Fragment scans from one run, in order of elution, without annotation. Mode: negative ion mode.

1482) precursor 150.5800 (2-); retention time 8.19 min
64.4120 4
83.2279 5
97.0643 4
107.8723 5
115.0389 6
121.7801 3
129.0545 33
130.0577 20
133.1489 4
136.0155 5
141.5746 4
150.5802 100
183.1001 5
184.1045 7
206.8768 3
240.1663 4
243.8123 4
284.1588 8

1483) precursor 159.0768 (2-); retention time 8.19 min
72.0440 1
87.0553 5
88.0394 42
98.0602 4
115.0757 15
115.0867 29
116.0709 4
132.9015 1
150.0786 7
155.0136 2
159.0773 100

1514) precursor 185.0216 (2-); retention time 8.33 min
78.9580 96
110.9844 100
152.9953 8
185.0219 87

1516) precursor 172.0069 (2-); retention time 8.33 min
79.9563 29
108.0447 4
172.0069 100

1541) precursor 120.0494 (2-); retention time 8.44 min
59.0128 100
76.7980 13
76.8030 10
76.9031 10
83.0491 59
83.9427 13
87.7637 9
87.8912 9
87.9289 9
96.2244 10
107.8807 9
121.7813 9
133.0475 9
135.0800 17
159.0662 11
181.0866 55
183.3475 16
219.9314 9

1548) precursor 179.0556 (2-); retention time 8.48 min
59.0127 7
71.0128 5
73.0285 14
75.0076 6
87.0077 1
89.0234 37
99.0442 1
101.0234 3
133.0499 4
161.0451 17
179.0558 100

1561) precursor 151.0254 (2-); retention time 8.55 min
108.0194 23
109.0029 2
126.0296 2
151.0256 100

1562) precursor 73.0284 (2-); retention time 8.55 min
55.8684 1
70.4829 1
73.0285 100
76.8288 1
83.7595 1
83.9082 1
87.8558 1

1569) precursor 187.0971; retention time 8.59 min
97.0651 4
125.0964 80
157.0618 3
187.0972 100

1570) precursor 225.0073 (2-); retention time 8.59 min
71.0126 2
79.9563 20
80.9642 4
94.9796 1
132.9956 2
134.9743 1
148.9907 1
206.9969 5
225.0076 100

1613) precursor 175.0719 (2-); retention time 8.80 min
86.0601 10
132.0659 100
157.0699 3

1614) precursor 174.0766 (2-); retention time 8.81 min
129.0187 3
130.0865 75
156.0660 100
174.0770 73

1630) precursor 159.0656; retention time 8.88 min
70.9461 1
77.9521 1
81.0333 1
83.0492 10
85.0648 1
95.0493 1
107.8829 1
113.0599 14
119.0012 1
121.0288 1
157.0503 13
159.0657 100

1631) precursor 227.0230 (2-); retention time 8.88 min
71.0125 3
79.9562 6
80.9642 70
97.0281 2
115.0392 7
127.0392 7
209.0123 5
227.0234 100

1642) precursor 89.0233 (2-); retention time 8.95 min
59.0127 2
70.4811 1
70.6965 2
71.0128 2
73.6377 2
76.8676 2
76.8725 2
77.9455 3
83.8272 2
84.0109 1
87.0079 2
89.0235 100
96.2283 2
107.8781 2

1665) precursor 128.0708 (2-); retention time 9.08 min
54.1240 1
73.1974 1
76.2811 1
77.9380 1
79.7388 1
83.4047 1
83.4155 1
83.4206 1
87.3412 1
91.5843 1
96.0655 1
96.2157 1
96.2225 1
106.1812 1
107.8731 1
121.7765 1
128.0709 100
133.4855 1

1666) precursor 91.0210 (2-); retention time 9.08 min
59.0125 4
59.9662 12
74.9897 100
75.9612 5
91.0211 18
93.0003 71

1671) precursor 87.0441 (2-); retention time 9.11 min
61.4934 2
70.3191 3
70.3625 2
73.4041 3
73.4089 2
76.5686 2
76.5893 3
77.9393 3
80.0734 3
83.6834 3
83.6899 2
83.7336 3
87.0442 100
91.4329 2
91.9116 2
96.9681 2
97.1670 2
101.3228 2

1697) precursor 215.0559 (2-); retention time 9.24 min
59.0126 4
71.0125 3
73.0283 3
75.0078 6
85.0285 5
87.0079 5
111.0443 5
113.0233 2
125.0234 6
139.0396 7
145.0974 15
153.0911 3
155.0344 3
167.0347 2
185.0450 4
197.0456 3
197.0822 4
215.0562 100

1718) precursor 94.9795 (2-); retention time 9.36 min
76.9690 100
94.9796 41

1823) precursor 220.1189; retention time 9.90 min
60.9921 100
99.0443 20
158.1185 13

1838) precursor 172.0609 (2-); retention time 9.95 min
126.0554 4
128.0709 59
172.0612 100

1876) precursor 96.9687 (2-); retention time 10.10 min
60.9921 50
70.7419 7
70.7456 7
70.7612 7
73.7853 9
76.9688 29
77.0255 10
77.0297 7
78.9657 100
80.4882 10
80.5334 8
84.1900 12
84.1953 6
88.1534 7
92.4458 6
101.8664 7
101.9233 5
107.8729 8

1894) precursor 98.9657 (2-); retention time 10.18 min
54.1212 19
57.3345 14
60.9917 100
61.5631 15
62.9548 14
70.6904 26
76.7090 18
76.8172 21
77.9352 30
86.3540 25
101.9755 17

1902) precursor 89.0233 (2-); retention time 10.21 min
53.5709 1
59.0129 2
67.8468 1
70.7339 1
70.7488 1
70.7563 2
70.7708 2
70.8614 1
71.0126 2
73.8014 1
73.8614 2
73.8894 1
76.9357 2
77.9414 2
84.1809 2
89.0235 100
101.1754 2
107.8757 2

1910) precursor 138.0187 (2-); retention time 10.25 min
66.0339 9
94.0289 100
138.0189 27

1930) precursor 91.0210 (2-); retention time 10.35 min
59.9662 12
74.9898 100
75.9613 5
91.0211 17
93.0004 65

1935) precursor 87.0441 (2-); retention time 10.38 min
70.6936 6
70.6974 4
73.7364 3
76.8436 4
77.9383 4
87.0441 100
96.4398 4

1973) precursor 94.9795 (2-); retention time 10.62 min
76.9690 100
94.9796 41

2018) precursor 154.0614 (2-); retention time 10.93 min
66.0336 1
67.0289 4
72.0080 4
80.0370 5
81.0448 5
93.0449 30
108.0557 4
109.0393 2
110.0715 7
133.2670 1
136.0515 4
137.0350 21
154.0617 100

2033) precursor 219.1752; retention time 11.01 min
77.9396 1
84.0370 1
88.0257 1
107.8763 1
219.1755 100

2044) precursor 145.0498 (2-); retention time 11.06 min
77.1402 4
80.6065 4
83.0490 12
101.0599 100
127.0387 5
133.2872 3
145.0500 43
155.4583 4
155.4706 3

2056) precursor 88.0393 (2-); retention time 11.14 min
55.3396 1
55.5618 1
58.8735 1
58.9281 1
63.9483 1
69.2410 1
70.0194 1
70.6866 1
76.5937 1
77.9354 1
83.7061 1
83.9416 1
86.3531 1
88.0394 100
101.1235 2
107.8673 2

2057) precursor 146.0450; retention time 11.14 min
77.9309 3
85.0285 100
102.0549 11
102.0627 8
107.8642 4
146.0448 23

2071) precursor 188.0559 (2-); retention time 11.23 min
58.0284 7
59.0128 35
88.0390 5
100.0757 13
102.0551 62
126.0548 5
128.0345 100
144.0658 45
146.0450 10
170.0454 39
188.0563 78

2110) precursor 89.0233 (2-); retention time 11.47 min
70.5534 1
71.0125 1
76.8189 1
76.8540 2
76.8591 2
76.8643 2
76.8891 2
76.9719 2
77.9432 2
83.9790 1
84.0040 2
84.0099 2
87.0076 2
89.0234 100
92.1937 1
96.2245 1
96.7521 2
101.0851 2

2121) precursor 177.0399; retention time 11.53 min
75.0077 78
87.0078 33
89.0234 69
101.0231 7
107.8819 2
115.0392 8
119.0342 6
159.0292 22
177.0401 100

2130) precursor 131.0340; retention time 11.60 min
87.0442 100
113.0235 6
131.0341 37

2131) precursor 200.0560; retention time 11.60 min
156.0661 100
182.0457 6
200.0563 88

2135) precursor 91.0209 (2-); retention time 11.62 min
59.9662 11
74.9897 100
75.9613 5
91.0212 16
93.0003 70

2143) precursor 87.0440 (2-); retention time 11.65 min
51.1655 3
53.8088 3
59.6366 3
65.8224 3
67.8401 4
68.0708 4
70.5896 4
70.6662 4
70.6939 5
73.8123 4
80.1379 4
87.0442 100
96.2329 5

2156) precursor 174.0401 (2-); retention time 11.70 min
58.0287 29
59.0128 17
71.0128 5
88.0394 100
112.0394 7
114.0188 28
115.0028 18
130.0502 42
156.0297 11
174.0403 66

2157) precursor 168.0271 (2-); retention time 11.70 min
86.3677 1
98.0236 2
100.0394 26
140.0323 4
150.0170 1
168.0274 100
184.0229 1

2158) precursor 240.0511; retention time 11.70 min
66.0339 13
71.0130 3
94.0289 34
115.0028 22
124.0396 100
196.0607 5
240.0517 20

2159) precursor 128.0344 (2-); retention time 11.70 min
62.6235 1
70.6042 2
70.6968 1
73.6438 1
76.7409 2
76.7920 2
76.8031 2
76.8279 2
76.8572 1
76.8796 2
80.1688 1
83.9784 1
86.3647 1
87.9325 1
96.2259 2
107.8768 2
128.0345 100
133.0954 1

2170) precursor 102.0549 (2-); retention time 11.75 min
70.8909 3
73.8516 3
73.9141 3
73.9572 3
77.0123 3
77.0542 3
77.0871 3
77.1152 4
77.2062 3
80.5469 3
80.6937 3
84.5253 3
86.3683 5
88.2442 3
96.2308 3
102.0551 100
107.8846 4
110.0260 3

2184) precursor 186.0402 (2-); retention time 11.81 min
142.0503 100
186.0407 55

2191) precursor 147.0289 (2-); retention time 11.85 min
71.0126 6
75.0077 100
85.0283 5
87.0074 8
89.0235 64
102.0549 20
103.0392 43
103.0585 85
129.0381 64
147.0288 68

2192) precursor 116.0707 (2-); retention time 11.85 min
54.1276 2
58.9368 2
60.1211 2
64.4167 3
66.9777 2
70.6974 2
76.1805 2
76.1860 3
79.6589 3
83.2662 2
83.3180 3
83.3418 2
83.3473 3
93.3905 2
107.8806 3
116.0708 100
121.7879 2
134.7402 2

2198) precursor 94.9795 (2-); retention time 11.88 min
76.9690 100
94.9797 43

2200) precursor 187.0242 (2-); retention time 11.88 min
99.0442 30
115.0386 6
125.0235 100
142.0497 5
143.0346 16
143.0538 28
145.0970 5
187.0239 38

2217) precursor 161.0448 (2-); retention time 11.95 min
59.0126 6
71.0492 21
77.1700 3
87.0077 4
96.2203 2
99.0441 23
101.0233 4
115.0393 11
117.0549 20
133.4545 3
143.0343 79
161.0451 100

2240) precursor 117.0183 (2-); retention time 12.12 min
55.0177 4
70.6875 3
71.0488 3
73.0285 100
73.7226 4
73.7271 4
73.7633 3
73.7681 3
76.9672 4
80.4255 4
84.1221 4
84.1276 3
86.3673 3
88.0858 3
92.4306 3
117.0180 10
133.3257 4

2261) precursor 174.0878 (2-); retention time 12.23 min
88.0395 3
131.0818 100

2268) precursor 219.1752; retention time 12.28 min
76.9040 1
76.9172 1
76.9225 1
76.9331 1
77.0519 1
84.0828 1
88.0402 1
107.8741 1
219.1755 100

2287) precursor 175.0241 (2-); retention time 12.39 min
69.0335 12
87.0077 100
87.0441 47
113.0233 11
131.0817 13
132.0856 47
157.0133 5
175.0245 11

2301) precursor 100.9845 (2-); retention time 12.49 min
54.1211 5
56.9947 100
60.9920 66
68.5835 5
73.3031 4
73.5693 5
76.7598 8
76.7955 6
76.8049 5
76.8525 6
76.8573 6
76.8775 5
83.8931 8
83.9339 6
84.0332 5
99.0354 4
107.8696 7

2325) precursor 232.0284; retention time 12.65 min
82.0288 12
102.9849 9
116.0167 100
128.0168 46

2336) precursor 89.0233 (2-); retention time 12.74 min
54.1229 1
64.9595 1
70.4336 1
71.0124 2
73.4402 1
73.4623 1
73.5176 1
73.8269 1
74.7631 1
76.6661 2
76.7489 2
76.7800 1
80.1932 2
80.1982 2
83.8673 1
89.0235 100
96.4950 1
107.8667 1

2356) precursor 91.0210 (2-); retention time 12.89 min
59.9662 10
74.9897 100
75.9613 5
91.0211 19
93.0004 72

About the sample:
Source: Homo sapiens
Instrument: Thermo Q Exactive HF hybrid Orbitrap
Study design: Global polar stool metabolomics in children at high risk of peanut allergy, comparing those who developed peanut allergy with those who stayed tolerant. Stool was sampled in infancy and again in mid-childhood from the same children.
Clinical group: not peanut allergic (tolerant)
Material: feces
Sample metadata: chromatography: HILIC; SeQuant ZIC-pHILIC (150 x 2.1 mm,5um); allergic infant: Tolerant 8 yrs
Study: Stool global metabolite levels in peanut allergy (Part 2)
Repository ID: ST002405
